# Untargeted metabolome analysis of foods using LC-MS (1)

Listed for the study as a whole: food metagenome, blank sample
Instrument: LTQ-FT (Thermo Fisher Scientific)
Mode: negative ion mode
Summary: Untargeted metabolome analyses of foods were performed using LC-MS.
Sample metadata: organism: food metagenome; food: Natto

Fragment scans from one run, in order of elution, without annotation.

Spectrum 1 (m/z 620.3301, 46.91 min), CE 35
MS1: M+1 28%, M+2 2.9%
          mz    Abund [%]
=========================
    214.1401            5
    257.0982           11
    275.1831            9
    388.2704          100
    445.3151            5
    489.3550            6
    558.4553           13
    576.3956           36
    601.4813            4
    602.3909           32

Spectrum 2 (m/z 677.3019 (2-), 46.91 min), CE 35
          mz    Abund [%]
=========================
    624.4158           68
    633.4327           60
    642.3858            4
    654.4551          100
    659.3417           40
    660.2787            4
   1249.5177            5
   1309.5028           54
   1310.6722           13

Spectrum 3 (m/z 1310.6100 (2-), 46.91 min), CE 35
          mz    Abund [%]
=========================
    541.5365            7
    673.4215           18
    749.4966            7
    767.5344            8
    817.4077            9
    835.5150           55
    836.4223            9
    881.5964           18
    925.5341           25
    926.6056            6
    941.4283           11
    949.4404           42
    967.4656           38
    983.4753            8
   1025.6183           13
   1043.5283           43
   1044.6152           12
   1147.5250           23
   1148.5928            9
   1187.5435           19
   1188.5789            6
   1205.5776          100
   1206.6797           25
   1249.5010           10
   1267.6604           36
   1268.6487           15
   1291.5115           52
   1292.5557           26

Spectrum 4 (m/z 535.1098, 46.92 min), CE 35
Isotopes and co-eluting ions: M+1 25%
          mz    Abund [%]
=========================
    167.0360            5
    172.9699           11
    186.1249            5
    192.9555            5
    235.1455            6
    243.1317            3
    291.1729           10
    297.2126           11
    323.1815            6
    341.1271          100
    359.1898           11
    367.1443           55
    450.2299            4
    463.3137            3
    472.0736            3
    491.2684            7
    504.5014            4
    516.3870            4
    517.2232            9

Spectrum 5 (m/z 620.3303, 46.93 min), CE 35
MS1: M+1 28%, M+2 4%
          mz    Abund [%]
=========================
    214.1673            3
    257.1208           12
    275.1246            8
    388.2666          100
    445.2426            5
    489.3260            6
    558.4479           14
    576.3824           39
    602.3349           36

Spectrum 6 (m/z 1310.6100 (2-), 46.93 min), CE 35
          mz    Abund [%]
=========================
    673.4470           20
    749.4198           16
    817.4814           11
    835.4937           71
    836.5908           14
    881.5259           27
    907.3817           11
    925.4763           33
    941.5193           11
    949.4252           44
    950.4397           10
    967.4882           48
    968.6042           10
    983.5393           16
   1025.4854           14
   1043.5470           37
   1044.5898           16
   1147.5280           41
   1148.4633           14
   1187.4781           25
   1205.4950          100
   1206.5331           32
   1248.7046           13
   1249.6768           11
   1267.5579           40
   1268.5964           22
   1291.4862           69
   1292.5540           34

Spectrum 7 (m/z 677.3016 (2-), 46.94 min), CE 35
          mz    Abund [%]
=========================
    624.4302           60
    633.4677           64
    642.2978            9
    654.3264          100
    659.3450           43
   1249.5402            4
   1309.5492           47
   1310.6285           11

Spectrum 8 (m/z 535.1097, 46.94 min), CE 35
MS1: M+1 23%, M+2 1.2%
          mz    Abund [%]
=========================
    172.9879            6
    186.0046            4
    235.0798            4
    291.1611            8
    297.1250           10
    323.1115            5
    341.0891          100
    359.0253           10
    367.0241           53
    491.4296            4
    517.1983            7

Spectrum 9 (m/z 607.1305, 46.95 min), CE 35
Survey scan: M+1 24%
          mz    Abund [%]
=========================
    192.9575            7
    196.9940           16
    217.0196            4
    261.1632           10
    265.0916            5
    349.0815            4
    369.0939            5
    374.3380           16
    397.4006            4
    409.0168           11
    412.9741           44
    431.1921            5
    477.2311           12
    502.3098           14
    502.9658            7
    507.6030            4
    545.3948           10
    546.9933          100
    548.0988            4
    563.2786           14
    564.3211           10
    571.1882            4
    577.3813            6
    578.3854            7
    585.9367            4
    589.2944           30
    590.2784           16
    598.4192            7

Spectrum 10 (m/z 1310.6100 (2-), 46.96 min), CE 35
          mz    Abund [%]
=========================
    541.4503           10
    605.5308            7
    673.5668           16
    749.5182           15
    767.4875            8
    835.5078           77
    836.5460           15
    881.4963           14
    897.5645            7
    907.4199           10
    925.5200           29
    949.4010           34
    967.5144           51
    968.6217           11
    985.6104            8
   1025.5822           16
   1043.4932           35
   1044.6311           15
   1147.5007           27
   1148.5839            9
   1187.4983           16
   1205.5728          100
   1206.5544           38
   1249.7369           10
   1267.6151           40
   1268.5961           14
   1291.4573           62
   1292.5677           26

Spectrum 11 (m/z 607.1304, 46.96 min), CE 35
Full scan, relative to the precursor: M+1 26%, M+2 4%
          mz    Abund [%]
=========================
    193.0131            8
    196.9990           21
    215.0342            6
    217.1531            5
    261.0068            9
    265.2339            8
    369.0470            4
    374.2989           12
    409.0096           11
    412.9814           47
    414.2454            4
    431.0033            6
    433.1592            5
    477.3795           10
    502.5145           13
    503.2587            5
    545.3881            7
    546.3830           12
    547.0272          100
    547.9659            6
    563.3321           15
    564.3992           13
    577.5193            9
    578.4639            7
    589.3062           43
    590.2592           16
    592.3734            4
    598.4069            5

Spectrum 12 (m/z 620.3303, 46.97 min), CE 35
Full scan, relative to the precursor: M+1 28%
          mz    Abund [%]
=========================
    214.1165            4
    257.1813           11
    275.1840            7
    388.2971          100
    389.2792           19
    445.2935            5
    489.2686            6
    558.3948           10
    559.4471            3
    576.4003           30
    577.5096            9
    602.3511           29
    603.3592           10

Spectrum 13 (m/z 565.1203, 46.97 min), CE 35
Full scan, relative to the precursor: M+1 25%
          mz    Abund [%]
=========================
    185.1024            7
    228.1628            7
    229.0767           16
    236.0652           15
    265.1340            8
    276.2260            6
    327.1696           14
    367.2997           19
    371.0610           25
    372.0312            6
    401.1402            5
    432.5262            6
    445.3717            5
    450.4310           13
    463.4927            5
    464.3438            4
    465.3730            5
    485.3171           35
    494.9940            5
    502.2591           11
    520.2672          100
    521.5115           13
    529.2953            6
    534.3553           37
    535.4037           10
    542.5492           14
    546.4001           65
    547.3279           31

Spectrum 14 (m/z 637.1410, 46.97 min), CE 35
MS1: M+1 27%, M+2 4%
          mz    Abund [%]
=========================
    228.2065           16
    278.1339            8
    279.0004           14
    390.2262            9
    448.4844            8
    491.4814            6
    493.5106           35
    505.2679            9
    509.2722           14
    510.4048            8
    522.4306           10
    523.3547          100
    524.3422            7
    532.6292            7
    549.7335            9
    551.2710            8
    558.6769           10
    559.4261           16
    585.6600           11
    594.6309           24
    595.4132           14
    596.1512            6
    608.4423           13
    609.5585           35
    616.8777           14
    620.3621           81
    621.3215           67
    629.6900           27

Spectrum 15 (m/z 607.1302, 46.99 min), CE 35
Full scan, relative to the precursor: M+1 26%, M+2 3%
          mz    Abund [%]
=========================
    193.0646            6
    197.1212           16
    202.1320            4
    214.9973            4
    217.1312            4
    261.1462           10
    265.1035            6
    305.1630            4
    368.9600            3
    409.1487           11
    413.0984           39
    431.0685            4
    502.6100            5
    503.2569            3
    545.4158            3
    547.0018          100
    563.3747            6
    564.3812            6
    577.4067            4
    589.3060           13
    590.3893            8
    598.7278            4

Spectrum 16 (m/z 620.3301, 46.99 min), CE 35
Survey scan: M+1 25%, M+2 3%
          mz    Abund [%]
=========================
    214.0804            4
    257.1507           11
    275.1393            8
    388.2907          100
    389.3250           22
    445.2908            6
    489.2695            5
    558.3885           11
    559.5038            4
    576.3721           34
    577.4683           12
    602.3751           31
    603.3178           12

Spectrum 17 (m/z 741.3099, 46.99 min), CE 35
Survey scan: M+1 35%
          mz    Abund [%]
=========================
    696.5148           12
    697.6076           10
    705.3038           22
    710.8315            3
    723.3224          100

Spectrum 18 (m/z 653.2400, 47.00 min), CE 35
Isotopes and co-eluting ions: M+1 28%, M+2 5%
          mz    Abund [%]
=========================
    487.2356            5
    635.2770          100

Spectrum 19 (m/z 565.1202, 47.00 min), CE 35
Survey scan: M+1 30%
          mz    Abund [%]
=========================
    184.8001           11
    229.1898           21
    236.2920           21
    257.1259            6
    261.3270           12
    265.3113           11
    266.3140           13
    327.2378           15
    354.4239            7
    359.3441            6
    371.2814           11
    390.2144            7
    445.3208           15
    447.2411            9
    456.2590            6
    463.2303            9
    485.3423           23
    490.3282            9
    502.2289           20
    503.3232            7
    519.2220            6
    520.3841          100
    521.5339            8
    529.3340            7
    531.4377            9
    534.2872           49
    546.3875           39
    547.2694           34

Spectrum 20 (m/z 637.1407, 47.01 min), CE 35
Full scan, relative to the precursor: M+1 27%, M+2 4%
          mz    Abund [%]
=========================
    197.1118           11
    223.0243           27
    247.0431            6
    265.1728           12
    291.1707           15
    309.0945            4
    353.0321            7
    371.1706            7
    378.9938            5
    394.9883            5
    412.9852           30
    431.1142            6
    438.9421           46
    488.2896            4
    522.4572            7
    533.1721            4
    577.0304          100
    618.3334            4
    619.3276            5

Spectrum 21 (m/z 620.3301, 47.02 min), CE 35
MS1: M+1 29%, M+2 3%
          mz    Abund [%]
=========================
    214.1666            4
    257.1248           11
    275.1429            9
    388.2678          100
    389.2244           20
    445.3132            4
    489.1924            5
    558.3832           11
    559.4091            4
    576.3999           35
    577.4682            9
    602.3265           32
    603.3176           11

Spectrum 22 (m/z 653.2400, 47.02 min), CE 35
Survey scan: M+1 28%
          mz    Abund [%]
=========================
    487.2953            5
    635.2921          100

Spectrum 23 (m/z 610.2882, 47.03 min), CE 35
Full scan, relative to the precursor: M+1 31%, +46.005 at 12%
          mz    Abund [%]
=========================
    462.3441            4
    592.3068          100

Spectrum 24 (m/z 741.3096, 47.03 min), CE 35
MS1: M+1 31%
          mz    Abund [%]
=========================
    696.5051           12
    697.5605            9
    705.4371           24
    722.4705            8
    723.4296          100

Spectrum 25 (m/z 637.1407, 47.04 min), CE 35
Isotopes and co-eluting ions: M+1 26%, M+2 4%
          mz    Abund [%]
=========================
    197.1124           10
    215.0193            3
    223.1175           24
    237.1593            3
    247.1501            7
    265.0468           10
    291.0874           12
    309.0743            5
    353.1505            4
    369.1378            5
    371.0664            7
    413.0802           31
    431.1432            4
    438.9011           36
    488.2664            6
    522.4704            7
    533.1361            4
    576.9801          100
    618.4235            5
    619.4424            9

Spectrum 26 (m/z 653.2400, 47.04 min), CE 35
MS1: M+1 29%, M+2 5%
          mz    Abund [%]
=========================
    487.3098            5
    635.2985          100

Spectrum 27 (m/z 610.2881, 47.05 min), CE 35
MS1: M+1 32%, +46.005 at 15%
          mz    Abund [%]
=========================
    462.2963            5
    591.7520           14
    592.4451          100

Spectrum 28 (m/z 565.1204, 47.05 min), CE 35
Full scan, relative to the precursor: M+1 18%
          mz    Abund [%]
=========================
    184.9841            6
    229.0412           10
    236.0975           11
    257.1607            7
    327.2044            8
    365.2364            5
    367.0100            8
    371.0001           17
    401.2078            5
    445.3129            9
    450.3422           18
    460.2631            6
    463.3990            6
    476.4722            4
    485.3849           19
    502.3491           15
    503.3100            5
    505.1065            8
    518.4073            6
    520.3480          100
    521.3505           29
    533.4865            5
    534.4004           11
    535.2105            4
    546.3406           49
    547.2849           60
    553.7801            5
    555.2535           10

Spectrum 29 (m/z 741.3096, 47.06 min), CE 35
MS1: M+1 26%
          mz    Abund [%]
=========================
    696.4776            4
    697.6053            5
    705.3615           24
    723.3176          100

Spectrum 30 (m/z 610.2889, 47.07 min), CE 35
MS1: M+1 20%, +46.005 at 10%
          mz    Abund [%]
=========================
    462.2199            4
    592.2943          100

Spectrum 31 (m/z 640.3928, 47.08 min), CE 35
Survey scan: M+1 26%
          mz    Abund [%]
=========================
    241.0774           82
    242.2661            5
    243.2546            8
    291.2143           12
    296.0669            6
    299.3624           18
    356.2037            6
    398.3770           13
    413.2323            5
    436.2413            6
    457.4410            6
    467.5548            6
    486.8828            5
    496.2811            6
    509.2249           28
    527.3084            8
    538.4651           16
    595.7504           16
    596.4160           21
    597.6728            6
    608.9915           15
    609.9705            5
    610.6626           24
    617.9370           19
    621.5460           15
    622.3771          100
    623.3622           21
    630.9384           15

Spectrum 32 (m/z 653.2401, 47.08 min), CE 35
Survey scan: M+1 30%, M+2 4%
          mz    Abund [%]
=========================
    487.2561            5
    488.2452            3
    552.3711            6
    592.4281            9
    610.3953            7
    624.4229            5
    633.3310            9
    635.3223          100
    636.2578           98

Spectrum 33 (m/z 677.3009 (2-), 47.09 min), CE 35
          mz    Abund [%]
=========================
    624.5346           36
    633.5820           39
    642.2830           18
    643.3898            7
    647.4622            4
    654.4677           60
    659.3303          100
    660.3256           35
   1309.5322           24
   1310.5581           14

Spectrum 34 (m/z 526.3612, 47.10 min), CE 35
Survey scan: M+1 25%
          mz    Abund [%]
=========================
    183.1760            3
    200.1831          100
    243.1694           10
    261.2114            4
    281.2422            8
    298.2778            7
    299.3087           17
    300.2603           13
    397.3821            3
    455.3386            4
    482.4666           27
    508.3551            8

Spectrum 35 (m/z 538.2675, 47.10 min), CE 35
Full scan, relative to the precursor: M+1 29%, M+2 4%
          mz    Abund [%]
=========================
    199.1324            8
    200.0387           20
    243.1923           25
    276.2225            3
    294.1465            3
    311.2743          100
    329.3915            6
    373.2896            8
    390.2439            4
    391.2929           86
    406.2910            4
    408.3378           40
    494.4040            4
    520.5873           24
    521.4014           90

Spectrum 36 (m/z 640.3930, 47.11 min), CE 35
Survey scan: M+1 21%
          mz    Abund [%]
=========================
    197.1536           17
    241.1994          100
    242.2292            3
    291.1772            8
    299.1504           36
    397.9038            8
    413.4409            5
    493.4515            4
    496.5292            4
    509.5115           15
    511.3741            4
    524.5847            6
    536.0704           12
    553.2788           12
    558.7570            4
    560.4011            6
    578.4777           11
    595.5899           10
    596.5351           27
    606.1206            4
    609.9056           25
    610.6009           16
    617.9225            7
    618.9901            6
    622.3011           78
    623.4106           13
    630.9928            9
    631.9099            4

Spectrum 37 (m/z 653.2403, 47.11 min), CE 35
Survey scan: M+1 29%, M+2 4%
          mz    Abund [%]
=========================
    487.3029            4
    552.4440            3
    592.4092            7
    610.3896            6
    633.4427            4
    635.3248          100
    636.2934           70

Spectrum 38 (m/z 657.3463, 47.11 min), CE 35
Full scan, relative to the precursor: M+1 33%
          mz    Abund [%]
=========================
    185.0745            4
    298.2646            4
    314.2533            5
    357.7120            5
    358.3720            5
    359.4067            3
    371.3189            8
    380.3388            3
    397.3593            8
    415.3809           10
    482.2601            3
    510.4105            7
    526.2899           15
    527.3578            7
    528.4846            4
    595.4139            8
    613.3884          100
    614.4640           44
    627.4127            5
    639.3688           30
    640.4092           16

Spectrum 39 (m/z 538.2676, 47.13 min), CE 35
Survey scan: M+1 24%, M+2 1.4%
          mz    Abund [%]
=========================
    199.0869            8
    200.0992           17
    243.1108           24
    294.1403            3
    311.1786           91
    329.3600            6
    373.2504           10
    391.1777           89
    406.2501            3
    408.2224           34
    494.4034            4
    520.4904           19
    521.3138          100

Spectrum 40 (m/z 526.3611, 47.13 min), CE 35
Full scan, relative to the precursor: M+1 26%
          mz    Abund [%]
=========================
    182.1142            3
    194.1986            3
    200.1803          100
    243.2477           10
    281.1641            9
    298.2771            7
    299.2841           13
    300.2004           14
    342.3075           21
    351.2966            7
    455.4190            5
    482.4122           27
    508.3038            5

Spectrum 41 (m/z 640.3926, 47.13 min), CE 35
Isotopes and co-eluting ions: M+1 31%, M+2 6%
          mz    Abund [%]
=========================
    197.0641            9
    241.1572          100
    291.1984            5
    299.3288           20
    341.2538            3
    398.2990            7
    413.3874            5
    509.3690            6
    524.9732            3
    553.2845            4
    558.5765            4
    578.5618            7
    579.4719            3
    595.5046            7
    596.4647           12
    604.2839            5
    609.4128           17
    610.4875           17
    617.8855            8
    618.8364            4
    621.5668           14
    622.4468           50
    623.3626            5
    630.9442            4

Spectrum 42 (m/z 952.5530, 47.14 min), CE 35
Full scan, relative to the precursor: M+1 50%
          mz    Abund [%]
=========================
    390.2625            6
    566.3667            6
    578.4337            5
    627.5263            4
    715.4789            4
    740.5040           21
    821.5216          100
    846.5351            3
    934.4296            6

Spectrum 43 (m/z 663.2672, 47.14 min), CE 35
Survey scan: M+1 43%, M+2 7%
          mz    Abund [%]
=========================
    545.2691            4
    560.4936            3
    569.2906            6
    587.3315           73
    613.3237            6
    618.3186            4
    619.3350            4
    631.2896          100
    632.4333            6
    633.4160            6
    641.5867            5
    644.4899            9
    645.3546           15

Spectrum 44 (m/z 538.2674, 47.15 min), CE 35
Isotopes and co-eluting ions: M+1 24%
          mz    Abund [%]
=========================
    199.1469           10
    200.0363           20
    226.0829            5
    243.1552           31
    311.2894           99
    329.3621            4
    373.2172           11
    391.1224           88
    408.2892           39
    520.4732           21
    521.2960          100

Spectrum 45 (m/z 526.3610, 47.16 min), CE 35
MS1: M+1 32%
          mz    Abund [%]
=========================
    200.0819          100
    243.2319            9
    281.2401           11
    298.3211            4
    299.2996           16
    300.2986           10
    342.3587           20
    351.3458           10
    482.4785           25
    508.1838            5

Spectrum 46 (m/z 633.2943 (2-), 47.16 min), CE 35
          mz    Abund [%]
=========================
    242.0573           13
    257.1501           14
    259.1895           10
    316.6045           12
    458.3781           16
    461.0148           11
    463.4855           11
    496.4850           37
    501.1486           12
    503.5646           92
    504.4568           12
    517.6078           14
    528.4830           12
    536.3091           13
    552.4797          100
    570.4412           10
    573.1422           17
    588.4090           23
    589.4504           31
    602.2615           53
    603.5490           42
    614.4122           36
    615.4767           38
    616.3347           13
    940.5728           31
    942.3849           12
    973.5081           15
   1105.6501           83

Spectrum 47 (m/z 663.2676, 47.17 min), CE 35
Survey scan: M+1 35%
          mz    Abund [%]
=========================
    545.3038            4
    547.3459            5
    560.6754            3
    569.2549            5
    587.3582           74
    613.3319            6
    618.4449            7
    619.3721            4
    631.2714          100
    632.4581           13
    633.2970           11
    641.7433            9
    644.3320            9
    645.3338           20
    654.0876            4

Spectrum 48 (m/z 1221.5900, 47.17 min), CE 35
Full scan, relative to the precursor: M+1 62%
          mz    Abund [%]
=========================
    473.3837            6
    585.5938            4
    587.5018            9
    605.4497           21
    631.4897            8
    719.5587           15
    763.5145           34
    767.4574            8
    833.5455            3
    851.4818           22
    881.4723            6
    907.3580            4
    925.4834          100
    995.5607            5
    997.5656           19
   1007.5748            5
   1013.4747            7
   1059.7034            3
   1075.4794            5
   1158.5930            3
   1159.5995           23
   1184.3586            4
   1185.4514            4
   1190.2345            3
   1200.9114            4
   1202.4736           39
   1203.5502           56
   1206.8425            6

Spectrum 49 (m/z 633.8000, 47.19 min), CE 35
          mz    Abund [%]
=========================
    353.1826            3
    405.4830            3
    471.1743            3
    489.4377            5
    504.4051           13
    518.3867            8
    519.6829            3
    532.1567            3
    533.0746            4
    543.4631            3
    552.2680           16
    553.2585            3
    559.2800            5
    573.4328            6
    589.3485           32
    590.4004            5
    601.5383            3
    603.5742           38
    604.7690            4
    610.4255           21
    615.3165          100
    616.4180           23
    624.5270           20
    625.3506            4

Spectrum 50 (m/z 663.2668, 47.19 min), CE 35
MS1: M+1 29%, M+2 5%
          mz    Abund [%]
=========================
    545.3312            6
    569.2752            7
    587.3082           80
    613.2816            8
    631.2861          100
    632.4378            4
    633.4423            3
    641.6116            3
    644.5258            4
    645.3653           14

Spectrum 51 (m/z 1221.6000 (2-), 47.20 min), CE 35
          mz    Abund [%]
=========================
    473.5768            7
    569.4974            4
    587.5565            6
    605.5448           27
    631.4928            8
    673.5253            5
    687.7128            3
    701.5182            3
    719.4724           19
    737.5168            3
    763.4583           26
    767.4980            8
    835.5082            4
    849.5420            4
    851.4875           16
    869.4203            3
    881.5787            3
    925.5795          100
    997.6472           22
   1007.4790            3
   1013.5430           13
   1075.5442            6
   1159.4344           32
   1176.5210            5
   1200.9504            5
   1202.4670           24
   1203.5295           58
